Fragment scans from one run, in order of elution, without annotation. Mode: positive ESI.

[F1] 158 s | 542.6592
mz: 540.9628 540.6263 375.1952 283.1758 277.0989 251.0801 233.0709 221.1384 210.1166 207.0547 188.1042 177.1125 166.0914 160.0492 147.0375 144.0775 133.0857 89.0589
Relative: 945 1000 111 144 207 263 136 190 149 128 190 406 362 110 115 276 763 148

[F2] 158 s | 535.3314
mz: 535.3237 525.2908 523.2761 481.2598 479.2470 437.2333 435.2111 393.2097 391.2000 375.1976 331.1711 287.1444 283.1742 251.0811 239.1515 221.1379 210.1168 199.0930 196.0869 188.1028 178.1174 177.1118 174.0737 166.0900 152.0621 146.0948 144.0771 133.0859 131.0671 89.0600
Relative: 83 135 92 111 126 112 84 112 128 80 73 89 158 72 78 267 150 139 78 181 82 952 76 267 86 74 303 1000 77 362

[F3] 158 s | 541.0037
mz: 526.2899 525.2930 481.2689 393.2128 375.1990 283.1745 277.0991 251.0795 233.0684 221.1414 207.0553 188.1043 182.0583 177.1114 166.0905 144.0762 133.0847 89.0604
Relative: 170 211 140 174 221 196 297 418 170 400 148 528 144 961 295 453 1000 324

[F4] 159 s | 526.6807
mz: 524.3237 481.2621 437.2414 402.1873 401.1838 401.1632 393.2087 391.1825 349.1799 312.1405 301.1019 296.1192 295.1146 294.1105 287.1461 283.1745 274.1660 273.1603 243.1229 239.1526 237.1105 236.1068 221.1385 189.0778 188.0718 177.1125 149.0580 146.0934 144.0771 133.0855 124.0802 107.0493 102.0685 89.0581 87.0439
Relative: 79 176 152 134 302 311 194 71 105 135 90 96 373 368 66 80 97 101 107 66 127 254 158 74 207 590 86 81 93 1000 82 233 147 239 83

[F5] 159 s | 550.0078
mz: 525.2903 481.2645 437.2369 435.2190 393.2086 375.1968 349.1864 331.1743 309.1888 283.1771 277.0988 251.0834 239.1521 221.1404 210.1182 199.0943 188.1066 178.1165 177.1129 174.0761 166.0892 152.0589 144.0761 133.0863 102.0685 89.0600
Relative: 123 106 87 64 63 71 69 89 70 148 108 86 63 377 123 71 138 65 922 90 96 66 167 1000 79 287

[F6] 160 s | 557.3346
mz: 555.6361 555.3035 525.2886 331.1731 283.1765 251.0792 221.1393 210.1192 188.1042 177.1121 166.0896 147.0388 144.0758 133.0852 131.0696 89.0599
Relative: 986 1000 125 117 149 162 198 229 291 773 259 124 322 853 126 173

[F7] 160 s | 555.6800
mz: 525.2854 481.2614 393.2097 349.1845 321.1201 283.1712 277.0939 251.0803 235.0957 221.1384 210.1138 199.0911 188.1020 177.1103 177.0532 175.0945 166.0887 144.0745 133.0857 124.0792 89.0593
Relative: 143 189 125 107 91 124 108 188 108 224 123 102 248 753 143 93 193 172 1000 101 169

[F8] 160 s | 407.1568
mz: 405.1378 392.1041 390.1202 364.0887 362.0807 339.2244 339.1931 337.1993 320.0536 319.0670 318.0530 311.0574 289.0274 288.0256 287.0302 286.0273 285.9643 282.0740 281.1844 277.1054 271.0781 261.0424 260.0316 259.0430 258.0320 257.9900 251.0850 250.0879 236.0963 231.0605 230.0440 207.0596 180.1002 151.0735 133.0739 87.0460
Relative: 14 16 15 15 27 37 17 13 54 20 180 13 40 284 154 1000 23 22 13 13 14 14 38 43 263 19 21 13 13 13 20 17 17 12 15 13

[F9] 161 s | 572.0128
mz: 570.3165 569.9844 569.3217 277.0941 251.0796 233.0668 221.1376 210.1180 207.0532 188.1039 177.1112 166.0902 144.0764 138.0326 133.0843 89.0592
Relative: 1000 737 149 141 181 111 175 151 134 311 545 234 331 105 811 236

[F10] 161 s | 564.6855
mz: 525.2892 437.2334 435.2184 391.1928 375.1986 331.1729 303.1385 287.1483 283.1729 265.1718 251.0795 239.1516 233.0758 221.1389 199.0961 188.1028 178.1176 177.1132 174.0745 166.0884 144.0769 134.0903 133.0860 131.0703 117.0934 113.0601 102.0670 89.0596
Relative: 56 79 51 63 52 85 55 80 131 63 55 64 58 209 62 107 49 804 52 93 177 74 1000 105 74 50 76 261

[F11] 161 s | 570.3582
mz: 525.2892 481.2654 437.2344 435.2231 393.2096 349.1854 331.1747 305.1551 283.1774 251.0813 221.1384 199.0939 188.1027 177.1120 175.0935 166.0893 146.0931 144.0779 133.0849 131.0694 124.0798 102.0652 89.0589
Relative: 115 167 155 82 155 141 85 100 132 130 246 88 248 877 89 123 100 266 1000 99 87 128 297

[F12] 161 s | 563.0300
mz: 561.3493 561.3105 560.3947 525.2910 523.2728 507.2733 437.2321 393.2105 349.1864 309.1970 283.1775 251.0765 239.1475 222.1408 221.1401 188.1008 180.1072 178.1147 177.1118 166.0884 155.1013 146.0932 144.0790 134.0894 133.0857 131.0696 124.0790 117.0889 115.0740 113.0599 111.0754 102.0677 89.0585 87.0440
Relative: 30 40 26 63 38 29 53 49 63 36 117 30 41 25 117 51 28 37 610 40 45 36 38 74 1000 102 76 36 32 54 25 148 358 44

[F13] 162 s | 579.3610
mz: 569.3181 525.2884 481.2662 463.2523 437.2326 419.2264 393.2098 391.1978 375.1954 331.1667 287.1443 283.1756 271.0601 243.1198 239.1527 221.1392 199.0942 196.0844 188.1024 178.1143 177.1127 175.0949 174.0745 166.0905 144.0765 134.0872 133.0849 117.0914 89.0588 87.0446
Relative: 67 65 121 55 101 53 94 53 62 57 66 207 126 69 54 241 69 67 130 71 783 79 120 148 222 62 1000 55 176 51

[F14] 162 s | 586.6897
mz: 584.9913 584.6545 569.3102 558.0156 525.2853 507.2722 481.2650 437.2340 419.2294 393.2093 349.1801 283.1764 243.1221 221.1391 199.0929 188.1029 178.1191 177.1112 166.0902 146.0945 144.0784 133.0853 124.0810 102.0676 89.0593
Relative: 252 190 110 169 140 91 111 153 99 240 141 126 95 327 94 244 104 887 150 137 284 1000 104 142 267

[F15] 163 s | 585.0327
mz: 569.3229 558.0176 525.2892 481.2655 437.2392 393.2015 375.2011 349.1823 283.1735 221.1364 199.0934 190.1215 188.1035 177.1122 168.1041 166.0882 146.0938 144.0743 133.0851 131.0689 124.0817 102.0665 89.0597
Relative: 104 82 108 112 124 111 93 77 142 171 80 83 155 666 76 150 169 184 1000 70 75 133 182

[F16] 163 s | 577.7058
mz: 569.3192 479.2522 435.2235 391.1940 327.2031 284.1785 283.1723 271.0588 265.1642 239.1513 221.1413 199.0883 196.0844 195.1213 181.0435 180.1036 178.1156 177.1131 175.0942 174.0772 166.0898 155.1015 146.0969 144.0773 134.0895 133.0860 131.0687 124.0780 117.0901 115.0743 111.0742 102.0701 90.0606 89.0595 87.0436
Relative: 39 41 58 46 42 46 98 37 63 70 151 37 34 47 33 45 37 512 37 40 77 48 80 33 78 1000 59 99 43 35 80 148 60 344 81

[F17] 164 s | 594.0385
mz: 569.3100 471.2726 470.2672 468.1624 452.1670 437.2351 435.2233 425.2699 424.2599 392.2020 346.1882 345.1816 344.1725 300.1793 299.1746 289.2139 287.1462 283.1754 239.1478 221.1387 199.0964 188.1035 178.1152 177.1124 166.0924 146.0933 144.0766 133.0858 131.0702 126.0907 124.0792 117.0906 113.0605 90.0626 89.0595 87.0434
Relative: 53 88 264 51 36 42 45 48 40 32 41 190 56 137 142 33 46 85 67 116 33 69 54 443 85 50 69 1000 52 36 34 60 41 33 231 56

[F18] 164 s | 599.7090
mz: 569.3228 567.3013 551.3071 525.2844 481.2646 471.2639 437.2397 393.2126 349.1825 331.1792 309.1894 287.1476 283.1790 221.1375 188.1029 178.1151 177.1125 166.0910 146.0953 144.0771 134.0878 133.0847 131.0682 124.0819 117.0907 113.0603 102.0688 89.0587
Relative: 103 50 62 121 92 52 160 77 81 54 55 98 100 179 141 58 799 109 132 180 110 1000 65 50 78 78 135 185

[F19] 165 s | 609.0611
mz: 525.2980 464.2308 419.2235 393.2062 391.1832 358.1803 331.0941 330.1005 316.1413 303.1678 301.1568 299.1785 287.1499 283.1814 265.1493 239.1512 232.1290 222.1416 221.1409 182.0800 181.1051 180.1017 177.1126 174.0749 166.0868 146.0928 144.0754 134.0925 133.0859 124.0777 117.0912 115.0763 113.0612 102.0683 89.0587 87.0442
Relative: 34 34 34 58 41 43 39 63 38 177 42 69 54 116 37 55 52 42 170 35 57 656 418 48 55 43 34 68 1000 111 50 39 45 134 277 66

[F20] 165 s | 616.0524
mz: 613.3419 569.3156 525.2877 492.2740 481.2651 463.2485 437.2315 393.2087 391.1955 331.1663 283.1758 222.1396 221.1380 210.1151 199.0942 188.1049 177.1122 166.0908 146.0969 144.0778 134.0859 133.0857 131.0725 124.0803 117.0934 89.0555
Relative: 186 175 121 155 193 111 155 187 102 155 118 82 365 95 99 116 672 179 89 150 78 1000 86 193 115 250

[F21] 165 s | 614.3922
mz: 611.3199 595.3319 569.3223 525.2869 481.2622 437.2377 419.2236 393.2066 391.1934 375.2021 331.1695 309.1873 300.1762 287.1478 283.1722 277.1040 239.1503 221.1376 210.1131 199.1249 199.0914 188.1024 178.1169 177.1120 175.0988 166.0890 146.0919 144.0748 134.0892 133.0850 131.0729 117.0885 89.0615
Relative: 97 85 85 106 178 194 76 147 78 111 127 108 89 73 134 77 149 337 143 77 99 76 81 850 85 81 105 139 78 1000 76 81 427

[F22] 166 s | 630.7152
mz: 628.6832 613.3396 570.3137 569.3074 525.2885 400.1543 393.2084 375.2058 349.1829 303.1734 294.1110 287.1446 283.1736 277.0978 239.1471 232.1303 221.1393 219.1242 199.0975 188.1027 178.1181 177.1119 168.1061 144.0744 133.0854 124.0799 107.0482 89.0597
Relative: 143 185 87 142 95 138 187 87 160 104 153 202 244 114 99 108 240 88 152 284 104 1000 126 116 987 108 124 206

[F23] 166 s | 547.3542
mz: 545.3165 424.2516 423.2473 422.2447 421.2339 420.2278 406.2171 379.2001 303.1708 300.1770 299.1725 298.1683 297.1600 285.1606 283.1433 273.1569 272.1525 271.1450 256.1513 255.1505 243.1483 239.1549 225.1392 213.1374 180.1017 126.0920 108.0816
Relative: 27 65 151 504 21 15 14 17 12 23 200 1000 413 12 22 63 322 77 11 29 14 21 76 17 39 21 14

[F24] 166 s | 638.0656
mz: 602.0251 525.2930 523.2870 437.2303 393.2027 349.1859 347.1806 343.1659 337.1927 331.1725 331.0872 319.0812 309.1887 301.1483 289.1274 287.1495 283.1683 273.3329 265.1707 233.0760 222.1379 221.1395 188.1040 181.0564 178.1167 177.1130 175.0927 168.0995 160.0486 144.0774 133.0847 131.0691 102.0671 89.0607
Relative: 168 95 76 108 62 102 81 81 62 97 63 66 92 103 64 76 147 68 95 75 70 206 69 89 119 991 135 96 64 101 1000 131 94 370

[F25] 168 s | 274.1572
mz: 272.1492 225.1409 220.1367 209.1345 206.1170 191.0619 190.0583 189.0548 189.0134 185.0943 179.0204 175.0744 172.0461 171.0435 164.0644 162.0624 161.0603 153.1115 152.1055 151.0985 150.0930 148.0491 147.0442 144.0555 143.0490 134.0732 133.0660 123.0438 119.0492 116.0559 115.0539 112.0754 106.0817 105.0671 105.0341 103.0560
Relative: 26 13 13 27 24 14 97 1000 16 14 15 13 15 169 13 18 183 13 54 133 26 25 293 13 108 24 177 173 78 55 232 19 14 74 41 35

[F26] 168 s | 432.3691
mz: 430.3277 416.3454 415.3416 415.2741 414.3370 414.2701 413.3211 412.3202 385.3120 381.1697 357.2718 275.2347 274.2275 273.2209 273.1719 256.2129 255.2116 253.1931 188.0725 173.1342 167.0817 165.1275 163.1103 162.1357 161.1327 159.1155 149.1346 149.0948 147.1151 145.1004 144.0827 140.1068 135.1182 135.0837 123.0818 112.0749
Relative: 49 49 264 16 1000 38 25 37 35 28 23 15 125 667 14 61 195 18 16 22 15 15 58 30 303 38 18 24 51 14 18 30 25 15 14 30

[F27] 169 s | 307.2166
mz: 248.1870 247.1822 234.1461 220.1374 183.1211 182.1175 180.1041 167.0940 165.0921 164.1069 147.0842 138.0928 136.1107 127.0955 126.0884 123.1014 122.0955 121.0874 119.0853 110.0939 109.0874 108.0794 107.0755 105.0689 83.0833
Relative: 26 177 20 16 116 1000 29 18 28 142 12 11 40 17 33 90 793 31 16 27 33 20 13 21 15

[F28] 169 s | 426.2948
mz: 410.3029 392.2913 369.0920 303.1707 302.1943 302.1475 301.1918 300.1846 286.1698 284.1619 282.1059 272.1527 271.1465 257.1370 254.0648 244.1359 242.1694 241.1690 228.1597 227.1533 222.0268 213.1345 201.0927 180.1019 178.0874 166.0867 150.0938 136.1052 133.1036 126.0897 122.0959
Relative: 19 15 11 41 197 12 1000 119 26 22 10 84 13 16 13 12 19 33 12 22 11 18 12 48 31 24 23 13 11 24 86

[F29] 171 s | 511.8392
mz: 478.9565 395.1383 374.6568 369.1603 368.1484 367.1456 321.1203 297.1121 287.1371 267.1798 262.1186 261.1017 252.0849 252.0672 250.1263 248.1095 243.1114 241.1294 241.1101 239.1552 237.1047 220.1146 219.0243 188.0670 184.0934 175.1095 162.0936 157.0804 156.0770 144.0874 133.0626 126.0969 108.0508 107.0480 89.0562
Relative: 69 96 52 52 271 1000 49 53 100 48 49 91 61 52 92 47 61 69 50 53 75 52 60 54 49 60 71 53 81 58 58 58 60 133 82

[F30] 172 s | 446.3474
mz: 431.3369 430.3326 429.3205 428.3172 413.3116 412.3202 410.3093 399.2982 383.2923 382.2858 381.2797 274.2244 273.2227 272.2097 271.2059 256.2134 255.2119 253.1899 173.1305 165.0897 162.1361 161.1332 161.0980 159.1168 158.1176 156.1017 149.1344 147.1184 145.1050 140.1057 135.0802 128.0703 121.0973 121.0621 100.0752 95.0870
Relative: 174 763 328 1000 35 51 50 26 70 34 66 57 347 118 497 37 168 21 23 27 66 449 46 52 22 73 30 35 21 33 24 51 22 35 31 26

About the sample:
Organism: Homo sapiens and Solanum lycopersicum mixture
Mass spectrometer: maXis
Preparation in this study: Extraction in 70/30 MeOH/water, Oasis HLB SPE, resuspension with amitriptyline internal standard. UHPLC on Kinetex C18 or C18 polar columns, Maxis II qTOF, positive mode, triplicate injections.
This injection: material: mixture of human serum (NIST SRM 1950), human fecal extracts and tomato seedling extract; extract: 70/30 methanol/water, SPE Oasis HLB; serum percent: 0
Title: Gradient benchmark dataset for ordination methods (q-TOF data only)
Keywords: Non targeted LC-MS/MS, metabolomics, Benchmarking dataset, Gradient benchmarking dataset, Pyramid benchmarking dataset
MassIVE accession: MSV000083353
